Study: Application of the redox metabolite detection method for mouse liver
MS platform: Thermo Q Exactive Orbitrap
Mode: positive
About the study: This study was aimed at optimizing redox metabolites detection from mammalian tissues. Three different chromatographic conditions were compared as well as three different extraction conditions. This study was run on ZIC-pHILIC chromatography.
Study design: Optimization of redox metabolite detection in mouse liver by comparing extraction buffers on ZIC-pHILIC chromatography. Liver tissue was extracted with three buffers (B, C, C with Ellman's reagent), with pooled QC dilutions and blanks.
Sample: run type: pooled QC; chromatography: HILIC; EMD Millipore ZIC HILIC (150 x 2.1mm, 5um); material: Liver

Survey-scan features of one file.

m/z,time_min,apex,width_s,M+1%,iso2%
398.032,9.23,5.5e5,30,-,-
73.790,9.23,3.0e5,6,-,-
664.116,9.25,1.0e7,15,-,-
74.096,9.25,7.9e6,7,-,-
332.561,9.25,1.9e6,13,33,-
666.121,9.25,6.4e5,15,15,-
542.069,9.30,4.0e5,13,22,-
146.092,9.33,7.6e6,12,5,-
665.119,9.33,2.5e6,15,-,-
123.055,9.33,2.0e6,19,7,-
74.096,9.35,1.0e7,18,-,-
261.144,9.35,8.4e6,12,11,1
190.071,9.35,1.8e6,13,7,-
189.123,9.35,1.2e6,15,8,-
133.061,9.35,6.3e5,16,-,-
172.060,9.35,4.4e5,13,-,-
144.982,9.35,3.5e5,128,-,-
686.097,9.35,3.0e5,12,32,-
118.086,9.38,1.9e6,6,4,-
162.112,9.38,9.7e5,6,-,-
204.123,9.38,5.5e5,6,-,-
537.041,9.38,3.4e5,24,20,15
169.058,9.40,8.3e5,16,9,-
212.053,9.40,3.3e5,10,-,-
326.108,9.45,2.7e5,15,-,-
156.077,9.48,2.6e6,20,-,-
132.077,9.48,1.9e6,8,-,-
130.159,9.48,7.9e5,100,-,-
342.139,9.48,7.1e5,6,10,-
102.128,9.48,4.4e5,148,-,-
90.055,9.50,1.0e6,18,3,-
377.050,9.53,3.9e5,18,-,-
544.457,9.53,2.9e5,153,-,-
146.165,9.53,2.8e5,29,-,-
148.060,9.55,8.3e6,6,-,-
355.068,9.55,4.3e6,23,13,2
194.058,9.58,8.2e5,15,7,-
371.042,9.60,7.9e5,23,12,-
168.044,9.60,2.7e5,18,-,-
104.071,9.63,1.0e6,18,4,-
152.049,9.68,6.7e5,15,-,-
238.045,9.68,3.1e5,12,-,-
148.060,9.71,1.7e7,11,6,1
74.096,9.71,8.1e6,26,-,-
106.050,9.71,5.2e5,17,-,-
102.055,9.71,4.7e5,15,-,-
76.039,9.71,4.3e5,15,-,-
547.080,9.71,2.7e5,15,23,-
154.074,9.71,2.6e5,12,-,-
222.079,9.73,1.3e6,12,9,5
118.061,9.73,4.7e5,18,-,-
425.044,9.73,2.8e5,15,-,-
216.063,9.76,1.3e6,15,6,-
249.108,9.78,4.3e5,15,-,-
399.144,9.81,6.0e6,15,15,4
527.051,9.81,1.9e6,19,19,8
710.116,9.81,3.3e5,12,29,-
505.069,9.83,3.0e7,15,19,8
560.078,9.83,2.7e6,15,17,4
262.050,9.83,2.4e6,16,-,-
367.139,9.83,1.0e6,9,10,-
688.134,9.83,1.0e6,12,32,12
306.075,9.83,8.5e5,15,13,5
206.055,9.83,7.4e5,18,6,-
298.096,9.83,2.8e5,22,-,-
184.073,9.85,1.1e8,15,5,1
98.984,9.85,1.6e6,6,-,-
114.091,9.85,7.6e5,12,-,-
185.071,9.85,3.8e5,13,-,-
125.000,9.85,3.7e5,13,-,-
144.065,9.85,3.0e5,27,-,-
176.103,9.88,1.3e6,21,-,-
162.076,9.88,7.8e5,18,7,-
134.045,9.88,5.4e5,15,-,-
378.068,9.88,4.9e5,12,8,-
184.084,9.90,4.6e5,12,-,-
173.021,9.95,9.4e6,15,4,1
98.984,9.95,2.1e6,10,-,-
333.140,9.95,1.8e6,13,13,-
159.076,9.95,1.2e6,17,8,-
345.034,9.95,1.0e6,10,8,-
448.047,9.95,9.3e5,16,19,7
306.129,9.95,6.1e5,15,15,-
164.074,9.95,4.6e5,19,7,-
367.016,9.95,3.7e5,12,-,-
140.011,9.95,3.6e5,15,-,-
195.003,9.98,2.3e6,12,4,1
218.079,9.98,3.9e5,10,-,-
250.998,9.98,3.6e5,17,-,-
218.150,9.98,3.3e5,18,-,-
388.998,9.98,2.7e5,12,-,-
428.036,10.00,4.8e6,13,11,3
114.091,10.00,6.4e5,248,-,-
497.057,10.04,5.2e5,10,14,-
450.019,10.04,4.1e5,18,14,-
519.039,10.04,2.9e5,12,-,-
249.063,10.08,3.6e5,15,-,-
325.043,10.11,3.7e6,15,9,2
138.055,10.11,3.6e5,17,12,-
212.043,10.11,2.9e5,13,-,-
245.113,10.11,2.9e5,15,-,-
276.119,10.11,2.7e5,13,-,-
205.082,10.15,3.6e6,13,8,-
489.114,10.15,2.4e6,15,16,3
608.089,10.15,1.9e6,15,20,5
166.071,10.15,1.3e6,19,7,6
204.087,10.15,1.0e6,15,8,29
347.025,10.15,6.9e5,15,10,-
630.070,10.15,6.5e5,15,18,-
74.096,10.19,5.2e6,11,-,-
176.067,10.19,1.1e6,13,7,-
365.105,10.19,2.6e5,29,18,-
74.096,10.26,5.1e6,9,-,-
357.122,10.26,3.4e5,20,16,-
175.083,10.33,1.0e6,18,6,-
137.046,10.33,7.0e5,9,9,-
349.054,10.37,2.2e6,15,13,2
371.036,10.37,8.6e5,15,9,-
74.096,10.44,4.8e6,13,-,-
146.165,10.44,2.7e5,18,-,-
277.139,10.48,7.4e5,15,13,-
164.008,10.55,2.8e5,15,-,-
74.096,10.63,5.3e6,15,-,-
142.026,10.63,6.4e5,15,-,-
379.084,10.63,5.8e5,15,16,-
324.059,10.63,3.9e5,28,12,-
283.019,10.66,8.4e5,20,7,-
374.129,10.66,4.2e5,15,16,-
142.948,10.70,4.3e5,26,-,-
335.073,10.70,3.2e5,13,10,-
223.075,10.77,2.6e5,15,-,-
243.026,10.81,4.4e5,22,7,-
74.096,10.84,4.4e6,20,-,-
219.005,10.84,1.2e6,13,7,-
313.029,10.84,9.3e5,13,8,-
237.016,10.84,6.4e5,13,8,-
273.037,10.84,4.8e5,15,9,-
447.067,10.88,4.6e5,13,12,-
252.992,10.92,3.1e5,24,-,-
104.107,10.99,2.6e6,9,-,-
405.009,10.99,1.4e6,15,11,3
422.036,10.99,7.4e5,15,10,-
584.089,10.99,6.5e5,15,19,6
589.044,10.99,5.7e5,18,17,-
508.003,10.99,3.1e5,20,12,-
104.107,11.10,6.3e6,7,-,-
386.047,11.14,1.0e6,15,10,-
364.065,11.17,4.1e6,15,11,2
291.129,11.17,4.8e5,13,12,-
152.057,11.17,4.7e5,15,6,-
74.096,11.21,5.0e6,11,-,-
744.082,11.21,1.1e6,13,25,-
283.019,11.28,1.6e6,15,8,2
225.016,11.28,7.0e5,13,-,-
127.039,11.28,6.6e5,15,6,-
427.095,11.28,5.3e5,15,15,8
261.037,11.28,4.7e5,15,-,-
243.026,11.28,4.5e5,15,8,-
305.000,11.28,3.5e5,15,-,-
207.005,11.28,3.4e5,15,-,-
278.063,11.28,2.7e5,15,-,-
104.107,11.32,1.5e7,7,6,-
560.079,11.32,3.7e5,33,17,-
104.107,11.43,1.5e7,13,0,-
74.096,11.50,4.3e6,39,-,-
128.954,11.54,2.9e5,28,-,-
130.159,11.68,4.1e5,28,-,-
74.097,11.76,4.2e6,9,-,-
265.111,11.76,4.2e5,35,-,-
657.123,11.76,2.7e5,20,27,13
635.141,11.79,2.8e6,15,24,9
307.083,11.79,2.0e6,15,22,-
184.073,11.79,4.8e5,18,-,-
651.107,11.79,2.9e5,15,30,14
613.158,11.83,1.5e7,13,24,9
74.096,12.01,3.3e6,20,-,-
203.150,12.01,8.5e5,22,8,-
320.001,12.16,3.9e5,28,15,6
464.941,12.16,3.8e5,22,15,9
234.077,12.16,2.6e5,48,-,-
243.965,12.19,1.3e6,24,8,5
298.187,12.56,7.7e5,22,18,-
130.159,12.56,4.1e5,39,-,-
130.159,12.67,4.0e5,22,-,-
146.165,12.67,3.6e5,61,-,-
74.096,12.70,3.8e6,20,-,-
189.160,12.81,2.1e6,22,10,-
133.097,12.85,1.3e6,22,5,-
115.087,12.85,5.0e5,22,-,-
116.071,12.89,1.5e6,22,7,-
74.096,12.96,4.7e6,9,-,-
135.102,12.96,4.6e5,83,-,-
191.139,12.96,2.9e5,20,9,-
128.953,13.25,7.8e5,31,-,-
161.128,13.43,6.7e5,24,8,-
74.096,13.54,3.6e6,33,-,-
130.159,13.58,3.5e5,39,-,-
74.096,13.98,3.8e6,29,-,-
147.113,14.09,5.7e6,21,7,-
130.086,14.09,3.3e6,21,6,-
